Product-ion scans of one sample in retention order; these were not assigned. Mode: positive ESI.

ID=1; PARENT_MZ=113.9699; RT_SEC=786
#m/z	Relative
99.0096	1.000
105.0127	1.000
89.0121	0.972
98.0114	0.972
93.1153	0.889
104.9499	0.833
98.9472	0.806
101.0028	0.389
75.9923	0.194

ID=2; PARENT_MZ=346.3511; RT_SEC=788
#m/z	Relative
328.3217	1.000
310.3131	0.781
329.3279	0.157
298.3081	0.140
328.3822	0.133
311.3146	0.128
292.2980	0.119
293.2859	0.106
328.3654	0.094
278.8894	0.057
292.2865	0.056
282.3158	0.048
311.3004	0.046
130.1515	0.040

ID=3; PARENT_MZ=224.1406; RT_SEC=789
#m/z	Relative
165.0559	1.000
121.0647	0.522
93.0701	0.507
91.0529	0.487
171.9792	0.263
161.9693	0.212
166.0564	0.182
92.0577	0.161
200.9704	0.158
149.0270	0.149
133.9759	0.137
132.9648	0.107
163.0374	0.107
121.0404	0.102

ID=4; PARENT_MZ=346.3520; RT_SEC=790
#m/z	Relative
310.3116	1.000
328.3188	0.669
329.3228	0.163
311.3120	0.137
328.3426	0.131
298.3094	0.109
280.2947	0.102
328.3687	0.071
292.3007	0.058
293.2794	0.054
281.3008	0.050
135.1133	0.048
282.3168	0.046
81.0666	0.045

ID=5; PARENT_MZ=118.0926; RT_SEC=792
#m/z	Relative
118.0966	1.000
105.0378	0.458
86.0987	0.362
99.0340	0.349
94.9411	0.338
101.9419	0.313
115.9608	0.253
85.9482	0.145

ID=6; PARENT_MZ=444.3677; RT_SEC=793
#m/z	Relative
314.2437	1.000
391.3126	0.702
362.8387	0.676
358.8154	0.598
320.8442	0.585
240.1521	0.546
234.9708	0.519
99.0767	0.468
213.0373	0.468
397.3589	0.455
172.0041	0.442
417.2350	0.442
123.1202	0.429
195.1138	0.429

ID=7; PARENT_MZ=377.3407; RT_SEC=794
#m/z	Relative
142.0798	1.000
226.8922	0.862
159.1207	0.560
208.8752	0.496
184.0957	0.486
117.9624	0.431
143.0803	0.431
351.8035	0.394
91.9578	0.367
253.1864	0.340
336.0371	0.340
137.1395	0.330
347.8723	0.330
353.9574	0.321

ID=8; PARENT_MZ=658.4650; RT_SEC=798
#m/z	Relative
246.0900	1.000
202.1012	0.545
184.0919	0.254
201.0911	0.163
143.0291	0.108
614.4359	0.087
247.0951	0.085
185.0951	0.083
183.0818	0.079
614.4189	0.062
246.1202	0.061
377.3213	0.055
140.0672	0.051
203.0986	0.042

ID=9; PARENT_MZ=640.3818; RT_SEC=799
#m/z	Relative
337.2721	1.000
622.3273	0.716
188.0888	0.598
140.0660	0.337
558.1116	0.331
604.3268	0.290
605.3140	0.260
623.3352	0.260
178.1199	0.243
477.7871	0.237
85.1002	0.231
152.0693	0.231
492.9566	0.225
184.0783	0.213

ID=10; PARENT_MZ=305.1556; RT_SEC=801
#m/z	Relative
193.0128	1.000
211.0204	0.195
194.0151	0.115
165.0171	0.111
137.0230	0.098
109.0286	0.096
81.0320	0.039
193.0418	0.038
234.0373	0.034
107.0110	0.032
166.0183	0.021
113.0580	0.021
165.0353	0.019
149.1326	0.018

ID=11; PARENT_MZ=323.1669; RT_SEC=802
#m/z	Relative
193.0130	1.000
305.1379	0.871
165.0189	0.418
211.0226	0.263
137.0222	0.249
109.0278	0.160
306.1418	0.122
194.0152	0.104
107.0129	0.058
193.0390	0.054
305.1802	0.054
81.0319	0.043
166.0188	0.036
323.1716	0.028

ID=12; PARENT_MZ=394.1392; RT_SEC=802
#m/z	Relative
84.0879	1.000
183.1126	0.937
194.0205	0.873
196.9745	0.746
253.1984	0.746
351.8260	0.730
143.1302	0.635
235.1398	0.603
301.2317	0.587
240.9641	0.571
279.0099	0.571
130.0502	0.540
293.2177	0.540
149.0246	0.524

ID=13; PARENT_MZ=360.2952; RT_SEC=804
#m/z	Relative
106.0499	1.000
228.8943	0.399
341.1865	0.284
320.9328	0.277
116.9785	0.243
118.0406	0.236
178.0043	0.236
244.0775	0.236
174.9964	0.230
163.0960	0.223
167.1423	0.216
201.9315	0.216
238.8846	0.216
106.0632	0.209

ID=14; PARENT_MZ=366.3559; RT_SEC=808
#m/z	Relative
307.2623	1.000
307.2830	0.099
308.2488	0.078
308.2614	0.069
308.2751	0.065
81.0693	0.053
304.8425	0.044
300.9079	0.043
277.0368	0.035
342.9080	0.035
288.8340	0.034
309.2551	0.033
346.8623	0.033
96.0901	0.033

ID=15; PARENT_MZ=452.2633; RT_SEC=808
#m/z	Relative
184.0727	1.000
432.2741	0.256
86.0957	0.225
118.0891	0.198
392.8466	0.157
362.7991	0.140
394.7541	0.126
410.9487	0.126
173.0759	0.119
142.0572	0.116
199.1308	0.116
204.1346	0.116
362.7086	0.116
125.0169	0.113

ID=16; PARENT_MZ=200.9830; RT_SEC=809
#m/z	Relative
133.9755	1.000
84.9606	0.885
180.0166	0.477
177.9543	0.377
151.9907	0.308
171.9861	0.285
179.9807	0.277
140.9482	0.261
114.9607	0.254
102.9460	0.246
161.9875	0.246
97.1042	0.238
107.9603	0.238
132.9767	0.238

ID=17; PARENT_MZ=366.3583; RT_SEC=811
#m/z	Relative
307.2633	1.000
308.2626	0.306
307.2902	0.171
95.0845	0.131
309.2756	0.101
322.6556	0.081
249.8813	0.075
115.0313	0.069
218.8946	0.069
168.0777	0.066
285.8246	0.066
237.1935	0.060
265.0138	0.060
276.8712	0.058

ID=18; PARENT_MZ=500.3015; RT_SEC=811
#m/z	Relative
457.2300	1.000
440.2259	0.167
459.2184	0.167
313.2461	0.150
439.2225	0.150
482.8229	0.147
400.7245	0.127
386.1664	0.121
404.1960	0.118
291.8708	0.111
148.0600	0.105
255.0072	0.105
378.7927	0.105
412.8376	0.105

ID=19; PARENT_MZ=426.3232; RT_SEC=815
#m/z	Relative
328.3200	1.000
329.3235	0.200
310.3131	0.099
149.0206	0.057
188.9905	0.057
310.3025	0.057
98.9834	0.056
328.3822	0.054
292.2949	0.052
154.0142	0.050
293.2822	0.050
307.8162	0.048
95.0829	0.046
329.3044	0.045

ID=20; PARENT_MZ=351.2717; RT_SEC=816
#m/z	Relative
103.0740	1.000
286.8779	0.552
284.8809	0.506
230.9358	0.419
268.9050	0.391
286.9182	0.339
284.8678	0.322
309.9446	0.293
268.8730	0.287
217.8963	0.236
140.0663	0.218
286.9930	0.213
217.0624	0.207
217.1075	0.207

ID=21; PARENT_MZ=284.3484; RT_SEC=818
#m/z	Relative
251.9077	1.000
261.8925	0.892
279.9053	0.884
233.8977	0.784
238.8808	0.509
228.8954	0.453
148.9598	0.431
256.8890	0.431
262.8966	0.418
116.9682	0.384
256.8755	0.379
258.8919	0.379
263.8935	0.371
269.9167	0.263

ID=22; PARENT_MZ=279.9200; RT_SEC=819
#m/z	Relative
149.0233	1.000
201.0441	0.433
219.0616	0.345
171.0343	0.331
150.0263	0.170
258.8910	0.147
149.0405	0.134
176.9792	0.134
183.0350	0.127
118.0856	0.113
229.8973	0.111
136.9538	0.104
111.0794	0.086
216.1589	0.082

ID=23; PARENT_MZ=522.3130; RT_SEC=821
#m/z	Relative
337.2725	1.000
338.2771	0.258
520.3354	0.149
184.0726	0.115
337.3237	0.049
104.1061	0.048
95.0846	0.039
339.2760	0.033
109.0996	0.030
81.0701	0.029
86.0960	0.028
502.3220	0.026
338.3003	0.019
502.3346	0.019

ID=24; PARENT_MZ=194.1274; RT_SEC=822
#m/z	Relative
135.0429	1.000
133.0660	0.550
105.0683	0.396
107.0481	0.265
107.0551	0.226
136.0473	0.213
135.0621	0.144
106.0773	0.129
80.0553	0.093
143.9739	0.090
133.0827	0.085
145.9608	0.085
169.9504	0.085
175.0025	0.085

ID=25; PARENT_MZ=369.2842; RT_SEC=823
#m/z	Relative
277.2149	1.000
351.2491	0.324
277.2463	0.284
347.8939	0.253
360.8073	0.244
161.1449	0.236
234.9063	0.227
249.2188	0.218
367.3296	0.187
110.0733	0.178
262.9022	0.173
249.2489	0.169
223.0231	0.164
308.9429	0.160

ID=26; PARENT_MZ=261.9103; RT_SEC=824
#m/z	Relative
228.8928	1.000
209.9004	0.739
251.9116	0.739
179.0040	0.559
206.9976	0.541
118.0844	0.532
239.8888	0.504
236.8973	0.478
253.9044	0.450
256.8901	0.423
84.9598	0.406
211.9046	0.396
255.9160	0.387
180.0163	0.360

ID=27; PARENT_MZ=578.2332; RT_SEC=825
#m/z	Relative
473.1513	1.000
184.0730	0.926
473.1981	0.471
515.0741	0.419
224.1331	0.404
395.7348	0.397
338.2712	0.346
400.7454	0.316
491.1602	0.316
532.1909	0.309
491.7235	0.294
434.3741	0.279
372.3077	0.272
127.1080	0.265

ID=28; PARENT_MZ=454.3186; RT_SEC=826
#m/z	Relative
313.2738	1.000
314.2762	0.271
282.2798	0.137
313.3128	0.118
436.2834	0.114
216.0694	0.077
393.2306	0.068
393.2484	0.059
155.0091	0.032
283.2806	0.032
282.3076	0.028
269.1759	0.027
81.0700	0.027
184.0727	0.025

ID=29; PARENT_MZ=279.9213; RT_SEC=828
#m/z	Relative
149.0228	1.000
219.0529	0.869
201.0434	0.696
235.8812	0.405
238.8768	0.375
95.0030	0.345
254.8997	0.328
150.0242	0.292
219.0811	0.286
253.9004	0.262
150.0325	0.256
122.9996	0.220
77.0381	0.214
135.0785	0.208

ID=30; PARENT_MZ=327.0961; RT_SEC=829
#m/z	Relative
261.8921	1.000
256.8853	0.556
228.8881	0.459
263.8894	0.395
279.9070	0.390
153.0710	0.356
234.0544	0.303
233.9008	0.293
233.0459	0.278
152.0741	0.259
264.1013	0.254
153.0743	0.249
225.8875	0.249
260.8895	0.244

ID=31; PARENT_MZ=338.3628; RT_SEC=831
#m/z	Relative
97.0999	1.000
291.1353	0.600
221.8749	0.529
195.0133	0.447
331.9469	0.435
221.8883	0.412
121.9662	0.400
165.0156	0.400
323.2648	0.400
310.8462	0.388
107.1063	0.365
190.9960	0.365
195.1245	0.353
332.0139	0.353

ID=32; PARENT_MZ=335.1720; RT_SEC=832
#m/z	Relative
220.8891	1.000
288.8750	0.963
286.8834	0.734
286.9256	0.688
140.9817	0.514
217.9046	0.495
148.0227	0.422
333.1322	0.422
209.8741	0.413
252.8654	0.413
288.8955	0.395
219.8851	0.358
244.8817	0.349
288.9204	0.339

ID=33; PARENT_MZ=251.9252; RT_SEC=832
#m/z	Relative
133.9717	1.000
115.9639	0.907
193.8713	0.360
203.8805	0.280
196.9677	0.242
221.8700	0.199
103.0531	0.193
155.0913	0.193
167.0710	0.193
181.0852	0.193
209.8630	0.193
221.8928	0.193
236.1384	0.193
148.9666	0.186

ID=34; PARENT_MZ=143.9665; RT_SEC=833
#m/z	Relative
116.9707	1.000
121.9674	0.802
118.9684	0.292
84.9611	0.250
119.9559	0.188
99.0904	0.161
102.9677	0.151
87.9739	0.141
125.9887	0.135
128.0642	0.120
84.9379	0.115
115.9641	0.094
116.9950	0.094
118.1320	0.068

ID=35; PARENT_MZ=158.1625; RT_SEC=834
#m/z	Relative
116.9716	1.000
148.9639	0.435
139.9893	0.348
139.0770	0.290
93.9651	0.239
117.9507	0.239
92.0254	0.225
148.9928	0.196
140.1460	0.167
150.9594	0.130
122.9232	0.123
115.9625	0.080

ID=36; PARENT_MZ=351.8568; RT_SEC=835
#m/z	Relative
286.8815	1.000
268.8738	0.587
285.8905	0.548
199.8736	0.490
288.8757	0.413
290.8831	0.368
347.8951	0.361
335.2719	0.342
309.9016	0.290
305.9142	0.277
115.9613	0.271
200.8778	0.264
270.8655	0.258
286.9500	0.226

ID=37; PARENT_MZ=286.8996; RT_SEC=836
#m/z	Relative
251.9041	1.000
233.9020	0.932
284.3285	0.832
261.8973	0.726
256.8868	0.721
238.8784	0.663
253.9074	0.653
285.3326	0.610
263.8881	0.584
150.9601	0.526
116.9685	0.490
254.9021	0.395
279.9050	0.389
230.8881	0.374

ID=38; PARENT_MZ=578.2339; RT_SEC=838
#m/z	Relative
473.1600	1.000
475.1537	0.415
474.1622	0.330
476.1616	0.137
246.9485	0.078
171.0283	0.073
228.9421	0.072
321.0030	0.070
195.0573	0.066
473.2312	0.062
294.1659	0.061
471.1586	0.061
167.0340	0.058
233.0839	0.056

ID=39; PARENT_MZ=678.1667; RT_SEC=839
#m/z	Relative
573.0743	1.000
337.2751	0.448
306.8427	0.412
593.0994	0.387
660.0998	0.340
384.9082	0.309
308.8651	0.304
413.2602	0.294
642.1180	0.294
643.1096	0.294
300.8560	0.278
645.1055	0.273
366.9072	0.268
310.8506	0.247

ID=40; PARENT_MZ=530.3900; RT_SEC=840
#m/z	Relative
250.1186	1.000
121.0761	0.442
232.1077	0.253
250.1407	0.171
251.1214	0.111
232.1309	0.037
233.0897	0.037
485.8111	0.035
187.0863	0.035
233.1032	0.026
251.1357	0.025
496.8374	0.023
122.0787	0.021
462.7437	0.020

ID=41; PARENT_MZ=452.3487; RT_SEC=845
#m/z	Relative
317.1942	1.000
163.1331	0.780
365.8965	0.734
269.1735	0.679
255.1546	0.587
184.0637	0.578
155.0692	0.486
217.1127	0.440
312.8235	0.431
323.8224	0.413
322.8328	0.404
332.8330	0.385
217.9857	0.330
411.0200	0.330

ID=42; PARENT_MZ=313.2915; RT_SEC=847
#m/z	Relative
203.8922	1.000
148.9594	0.950
203.8722	0.916
92.9499	0.866
151.9812	0.850
249.9038	0.817
231.8934	0.683
168.8983	0.633
217.9179	0.600
310.9425	0.583
211.1178	0.567
239.8887	0.567
193.1643	0.550
152.9691	0.517

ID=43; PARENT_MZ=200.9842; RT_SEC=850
#m/z	Relative
133.9759	1.000
148.9607	0.608
161.9675	0.594
132.9675	0.448
155.9732	0.399
156.9730	0.378
132.9582	0.329
105.0691	0.273
142.1283	0.259
83.0467	0.252
85.0720	0.252
140.9754	0.245
105.9805	0.238
151.9843	0.238

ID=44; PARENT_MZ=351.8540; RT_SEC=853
#m/z	Relative
288.8793	1.000
286.8815	0.595
219.8732	0.359
221.1467	0.359
290.8801	0.328
195.1341	0.321
280.9206	0.305
148.9498	0.290
219.2170	0.290
236.8819	0.282
276.0439	0.267
323.8252	0.267
278.8692	0.252
229.8854	0.244

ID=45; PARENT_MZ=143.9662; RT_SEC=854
#m/z	Relative
121.9672	1.000
101.9487	0.846
116.9719	0.556
84.9591	0.496
138.9494	0.444
120.9488	0.402
133.9741	0.333
118.9587	0.231
103.9533	0.205
113.9616	0.205
118.9704	0.197
140.9500	0.171
121.9797	0.162
118.9988	0.154

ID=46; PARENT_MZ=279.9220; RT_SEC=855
#m/z	Relative
149.0244	1.000
219.0552	0.170
201.0426	0.164
258.8882	0.160
173.0512	0.155
235.9038	0.119
226.8987	0.102
121.0297	0.100
265.0586	0.092
183.0764	0.085
217.0172	0.085
130.0757	0.083
223.1145	0.074
239.8911	0.072

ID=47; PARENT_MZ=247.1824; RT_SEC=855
#m/z	Relative
219.1731	1.000
212.8804	0.191
211.8904	0.178
117.9583	0.165
134.9629	0.165
116.9710	0.162
91.9644	0.145
91.0558	0.125
134.9789	0.119
219.2023	0.119
230.8915	0.112
180.9616	0.109
184.9683	0.109
182.9688	0.106

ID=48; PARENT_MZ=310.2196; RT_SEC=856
#m/z	Relative
149.0211	1.000
247.1673	0.949
219.1720	0.745
248.1716	0.602
247.1887	0.449
149.0316	0.439
286.8946	0.383
91.0484	0.367
150.0255	0.347
247.9660	0.275
167.8920	0.260
288.8683	0.235
150.0471	0.214
221.9111	0.204

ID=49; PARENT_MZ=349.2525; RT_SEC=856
#m/z	Relative
284.8779	1.000
286.8762	0.776
327.9622	0.694
254.8947	0.674
141.0718	0.653
329.8806	0.653
345.9305	0.653
270.9755	0.633
308.1173	0.633
167.8863	0.612
193.8713	0.612
217.8818	0.612
237.8635	0.612
140.0717	0.592

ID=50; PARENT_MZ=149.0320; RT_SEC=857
#m/z	Relative
121.0277	1.000
123.9628	0.568
111.0423	0.482
121.0389	0.338
106.0553	0.223
105.0331	0.209
92.0577	0.194
127.9343	0.187
135.9642	0.173
122.0304	0.151
80.0238	0.144
84.0458	0.137
116.9702	0.130
136.9585	0.130

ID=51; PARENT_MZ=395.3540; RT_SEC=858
#m/z	Relative
351.8336	1.000
347.8885	0.903
133.9765	0.763
375.3100	0.731
280.8101	0.699
375.3017	0.699
157.1002	0.634
329.8223	0.624
125.1310	0.602
336.0458	0.570
351.9068	0.527
235.8987	0.516
332.8982	0.516
197.1290	0.495

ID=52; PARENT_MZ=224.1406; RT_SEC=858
#m/z	Relative
165.0562	1.000
121.0653	0.560
93.0707	0.451
149.0215	0.328
148.9629	0.292
91.0546	0.287
196.9728	0.229
179.9794	0.221
155.9762	0.164
177.9563	0.148
119.0466	0.142
171.9749	0.120
132.9652	0.109
159.9469	0.104

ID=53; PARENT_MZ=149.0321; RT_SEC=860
#m/z	Relative
121.0285	1.000
121.0371	0.562
93.0329	0.102
122.0321	0.062
111.0446	0.058
123.9632	0.043
122.0428	0.042
112.0454	0.030
122.0560	0.028
133.0773	0.021
123.0341	0.020
98.0462	0.017
121.0650	0.017
94.0527	0.016

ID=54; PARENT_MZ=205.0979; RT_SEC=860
#m/z	Relative
149.0232	1.000
150.0292	0.145
133.9759	0.137
121.0262	0.130
145.9640	0.059
184.9932	0.040
154.9826	0.035
194.1463	0.034
112.0479	0.033
114.9590	0.033
149.0507	0.033
95.0067	0.032
151.9824	0.031
151.9975	0.031

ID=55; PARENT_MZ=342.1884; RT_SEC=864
#m/z	Relative
301.1353	1.000
179.1027	0.361
240.2288	0.304
279.9004	0.294
340.3918	0.258
212.1377	0.242
297.9090	0.186
322.8067	0.186
302.1462	0.180
163.0784	0.175
181.1078	0.175
240.2421	0.170
96.0871	0.165
235.9173	0.165

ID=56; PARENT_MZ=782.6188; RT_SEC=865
#m/z	Relative
184.0731	1.000
599.4988	0.101
599.5057	0.090
185.0764	0.039
782.6283	0.038
207.9974	0.032
184.1111	0.028
575.4902	0.026
86.0990	0.024
301.1435	0.022
124.9889	0.021
125.0036	0.020
350.2692	0.018
599.5542	0.017

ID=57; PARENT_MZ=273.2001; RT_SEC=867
#m/z	Relative
233.8966	1.000
251.9105	0.864
255.1701	0.832
211.1104	0.800
215.1238	0.705
183.1148	0.653
197.1332	0.611
221.8795	0.600
228.8995	0.600
253.8863	0.516
168.0975	0.505
118.9663	0.495
116.9720	0.442
101.0828	0.411

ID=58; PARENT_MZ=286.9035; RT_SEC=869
#m/z	Relative
251.9088	1.000
256.8852	0.896
263.8889	0.660
261.8971	0.604
253.9059	0.600
233.8989	0.552
150.9558	0.472
279.9057	0.460
228.8898	0.444
235.8951	0.440
281.9031	0.344
262.8949	0.296
215.8875	0.288
252.9139	0.284

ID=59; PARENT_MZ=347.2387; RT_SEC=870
#m/z	Relative
263.8936	1.000
253.9232	0.942
211.8735	0.827
137.9635	0.711
278.9152	0.673
263.2349	0.654
98.9852	0.634
150.9581	0.634
330.0558	0.616
304.9467	0.596
251.9169	0.577
186.0503	0.558
209.0255	0.558
276.0464	0.558

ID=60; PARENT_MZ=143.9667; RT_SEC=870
#m/z	Relative
121.9638	1.000
116.9704	0.444
121.9808	0.426
118.9696	0.282
84.0809	0.139
136.9352	0.135
84.9125	0.130
102.0037	0.130
102.9646	0.126
108.0096	0.126
142.0826	0.117
99.1010	0.108
104.9530	0.103
74.9351	0.094

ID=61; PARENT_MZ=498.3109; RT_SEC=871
#m/z	Relative
313.2738	1.000
393.2402	0.270
314.2751	0.197
155.0101	0.115
326.2688	0.111
88.0395	0.107
106.0506	0.101
98.9850	0.080
394.2391	0.077
173.0198	0.059
260.0528	0.059
480.2718	0.055
242.0408	0.050
313.3359	0.044

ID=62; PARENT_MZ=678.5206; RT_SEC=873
#m/z	Relative
133.0838	1.000
661.4476	0.788
247.2027	0.670
675.4525	0.644
184.0829	0.475
661.4236	0.424
531.0220	0.356
332.1812	0.331
491.3670	0.331
526.9871	0.297
86.0973	0.288
623.1630	0.288
135.0856	0.280
243.0310	0.280

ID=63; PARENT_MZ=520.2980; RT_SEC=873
#m/z	Relative
184.0712	1.000
433.2228	0.818
415.2238	0.560
313.2753	0.492
140.0630	0.439
502.3492	0.394
147.0762	0.371
195.0002	0.356
253.8985	0.288
319.8294	0.288
131.0104	0.280
195.1522	0.280
151.0986	0.265
195.0132	0.257

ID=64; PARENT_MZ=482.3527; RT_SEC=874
#m/z	Relative
341.3028	1.000
342.3059	0.333
421.2688	0.200
173.0256	0.127
341.3372	0.121
285.8149	0.102
310.3101	0.094
465.3708	0.082
131.9706	0.076
374.8243	0.074
207.1728	0.068
270.8621	0.068
311.3070	0.068
422.3818	0.068

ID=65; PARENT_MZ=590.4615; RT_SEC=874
#m/z	Relative
573.3919	1.000
315.1554	0.324
574.4106	0.306
247.2082	0.169
573.4598	0.169
573.4327	0.153
89.0567	0.144
447.2651	0.133
121.0642	0.124
315.1772	0.122
255.1586	0.119
524.1886	0.099
482.7215	0.095
575.4158	0.095

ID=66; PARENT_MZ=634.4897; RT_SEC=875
#m/z	Relative
109.1061	1.000
617.4218	0.934
617.4367	0.908
184.0741	0.697
247.2056	0.619
315.1588	0.619
206.0813	0.592
305.7786	0.592
165.0883	0.526
293.1667	0.513
617.4686	0.500
291.2225	0.474
442.0842	0.474
338.2238	0.434

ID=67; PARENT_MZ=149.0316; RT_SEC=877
#m/z	Relative
123.9667	1.000
121.0274	0.836
121.0373	0.365
118.9663	0.349
122.0389	0.333
111.0423	0.291
109.0862	0.169
116.9685	0.169
111.0552	0.164
124.9375	0.153
116.9851	0.148
124.9683	0.143
130.9613	0.138
112.0463	0.127

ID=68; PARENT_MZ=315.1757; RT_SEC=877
#m/z	Relative
279.2416	1.000
251.9071	0.986
315.1786	0.941
253.9021	0.883
216.0900	0.794
95.0481	0.706
245.0744	0.706
228.8941	0.677
269.9231	0.662
274.9245	0.647
115.9674	0.618
209.8774	0.588
138.1380	0.559
259.0968	0.544

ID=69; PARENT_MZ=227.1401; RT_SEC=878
#m/z	Relative
161.9677	1.000
114.9588	0.762
148.9616	0.720
132.9669	0.452
95.0869	0.387
116.9704	0.369
163.9640	0.351
118.9670	0.345
109.0990	0.322
184.9843	0.315
150.9564	0.303
117.9806	0.280
188.9703	0.274
180.9819	0.256

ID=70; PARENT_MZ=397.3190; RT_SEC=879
#m/z	Relative
333.8181	1.000
352.8340	0.906
351.8399	0.812
395.3435	0.487
334.8216	0.470
371.8359	0.461
351.8866	0.444
116.9834	0.419
296.8701	0.385
133.9762	0.376
115.9641	0.367
397.3161	0.367
353.8352	0.333
329.8194	0.308

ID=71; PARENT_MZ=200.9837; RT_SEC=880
#m/z	Relative
132.9646	1.000
133.9724	0.902
148.9618	0.688
132.9554	0.517
155.9752	0.426
102.9482	0.418
146.1494	0.246
156.9805	0.229
125.9611	0.221
151.9899	0.221
152.0050	0.221
156.0172	0.221
158.0814	0.221
126.9648	0.205

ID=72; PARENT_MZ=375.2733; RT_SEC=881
#m/z	Relative
327.8023	1.000
351.8260	0.745
282.9022	0.725
284.0827	0.686
370.8026	0.647
124.1124	0.627
263.1454	0.627
190.0409	0.608
312.9189	0.588
325.2757	0.588
356.2188	0.588
206.0308	0.569
208.9060	0.569
237.9390	0.569

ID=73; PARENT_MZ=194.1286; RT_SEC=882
#m/z	Relative
135.0424	1.000
107.0497	0.411
133.0644	0.311
105.0691	0.219
106.0727	0.132
94.9023	0.106
90.0273	0.083
146.0661	0.079
108.0510	0.072
165.0135	0.068
153.1679	0.064
79.0545	0.062
134.0715	0.062
192.1761	0.057

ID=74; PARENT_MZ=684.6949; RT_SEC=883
#m/z	Relative
666.6323	1.000
282.2775	0.891
292.2997	0.554
264.2650	0.514
684.7032	0.469
283.2841	0.417
300.2853	0.389
239.0957	0.383
310.3038	0.360
648.6262	0.331
667.6509	0.326
429.0811	0.320
131.0848	0.291
282.3103	0.286

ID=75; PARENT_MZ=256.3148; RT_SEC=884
#m/z	Relative
228.8950	1.000
233.9019	0.764
144.1751	0.713
251.9106	0.586
230.8855	0.395
221.8989	0.306
253.9052	0.287
115.9608	0.274
92.9469	0.267
198.2158	0.229
133.0843	0.223
235.2641	0.223
99.0401	0.210
169.9962	0.210

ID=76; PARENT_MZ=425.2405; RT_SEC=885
#m/z	Relative
239.1482	1.000
281.1345	0.190
365.2113	0.155
323.8251	0.119
379.8353	0.112
151.0835	0.094
129.0327	0.085
254.0327	0.082
379.8403	0.082
171.9880	0.080
250.9483	0.080
194.0908	0.078
293.2469	0.078
285.1131	0.075

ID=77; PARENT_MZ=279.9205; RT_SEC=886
#m/z	Relative
149.0226	1.000
121.0285	0.128
219.0571	0.075
154.0783	0.066
167.0302	0.061
95.0038	0.051
150.0266	0.050
201.0470	0.044
151.0270	0.043
183.0309	0.034
171.0350	0.028
220.0575	0.027
224.9038	0.023
85.1016	0.022

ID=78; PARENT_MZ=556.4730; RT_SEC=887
#m/z	Relative
371.2271	1.000
371.2501	0.255
133.0860	0.180
372.2214	0.174
177.1101	0.136
554.4272	0.119
539.4139	0.097
371.2649	0.079
266.1687	0.077
134.0910	0.075
269.1767	0.075
317.1684	0.075
476.8772	0.075
556.4796	0.075

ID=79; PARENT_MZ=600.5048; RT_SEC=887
#m/z	Relative
415.2485	1.000
416.2519	0.616
221.1341	0.606
337.2756	0.481
511.1451	0.442
415.2675	0.433
261.2166	0.404
499.7542	0.394
551.1818	0.394
583.4360	0.394
83.0886	0.356
383.0950	0.356
111.0439	0.346
191.1017	0.337

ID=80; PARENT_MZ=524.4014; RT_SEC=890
#m/z	Relative
522.5950	1.000
184.0743	0.367
270.3235	0.125
524.4005	0.119
327.2073	0.098
104.1068	0.092
298.3508	0.089
321.8126	0.071
399.7853	0.063
124.9996	0.060
522.6918	0.051
497.8310	0.046
258.1039	0.043
522.4117	0.041

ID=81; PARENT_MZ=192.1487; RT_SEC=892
#m/z	Relative
133.0636	1.000
135.0425	0.919
107.0499	0.687
105.0701	0.423
135.0562	0.223
122.0379	0.148
106.0742	0.145
169.0873	0.113
103.0562	0.097
105.0785	0.097
151.1117	0.097
119.0522	0.090
190.1696	0.087
102.0454	0.077

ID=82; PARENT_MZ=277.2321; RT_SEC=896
#m/z	Relative
149.0234	1.000
93.0690	0.159
95.0836	0.128
219.0544	0.115
171.0390	0.078
89.0602	0.072
151.1167	0.071
201.0463	0.071
252.9106	0.065
128.0632	0.063
179.1459	0.057
154.0738	0.057
121.1037	0.052
105.0721	0.044

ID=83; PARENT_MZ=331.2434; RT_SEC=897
#m/z	Relative
329.2493	1.000
329.1714	0.474
91.0527	0.431
171.0917	0.397
267.1986	0.319
244.8792	0.285
308.8808	0.285
133.0878	0.276
251.9022	0.276
161.1293	0.259
176.1444	0.259
269.2495	0.259
329.2274	0.259
123.1116	0.250

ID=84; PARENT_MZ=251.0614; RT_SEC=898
#m/z	Relative
153.0654	1.000
233.0349	0.892
152.0623	0.785
95.0516	0.570
115.9624	0.441
191.0826	0.419
196.9659	0.355
230.9449	0.355
198.0541	0.344
139.9593	0.323
169.0654	0.323
121.1037	0.312
157.0054	0.312
157.1148	0.301

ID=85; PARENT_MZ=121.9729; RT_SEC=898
#m/z	Relative
93.0570	1.000
95.0597	1.000
108.0860	0.623
96.0645	0.528
106.0663	0.491
107.0714	0.472
91.8961	0.189

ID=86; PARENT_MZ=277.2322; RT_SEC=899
#m/z	Relative
149.0222	1.000
151.1120	0.245
149.0362	0.200
219.0563	0.167
91.0553	0.166
121.0269	0.152
201.0447	0.133
173.0510	0.132
165.1251	0.117
149.0475	0.103
161.1303	0.092
121.1061	0.072
109.1021	0.069
95.0843	0.064

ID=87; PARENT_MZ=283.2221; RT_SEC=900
#m/z	Relative
213.1275	1.000
171.0813	0.318
233.8978	0.195
213.1435	0.161
214.1310	0.151
213.1476	0.145
228.8931	0.138
256.8909	0.113
128.0629	0.094
251.9397	0.088
185.0930	0.087
261.8947	0.085
279.9190	0.077
167.0847	0.076

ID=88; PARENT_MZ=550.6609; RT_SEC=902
#m/z	Relative
550.6608	1.000
298.3439	0.894
299.3513	0.185
345.0796	0.065
173.1040	0.059
180.0812	0.059
449.1610	0.055
193.0961	0.054
300.1855	0.054
535.5206	0.054
540.8975	0.054
220.1767	0.052
310.1142	0.052
342.9331	0.052

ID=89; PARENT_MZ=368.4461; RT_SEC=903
#m/z	Relative
227.1270	1.000
93.0680	0.263
166.0909	0.263
339.1618	0.263
106.0505	0.256
88.0743	0.248
325.0824	0.248
243.0954	0.241
237.8941	0.226
306.2712	0.226
350.2889	0.226
198.1468	0.218
227.1569	0.218
324.3239	0.218

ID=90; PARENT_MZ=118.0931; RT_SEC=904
#m/z	Relative
86.0951	1.000
87.0973	0.404
106.9732	0.128
111.0906	0.128
112.9767	0.128

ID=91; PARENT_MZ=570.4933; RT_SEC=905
#m/z	Relative
371.2264	1.000
177.1126	0.207
372.2287	0.180
282.2755	0.168
133.0845	0.156
553.4434	0.154
89.0600	0.133
554.4938	0.119
554.5144	0.118
373.2308	0.086
554.4401	0.065
283.1638	0.062
265.2611	0.061
221.1381	0.060
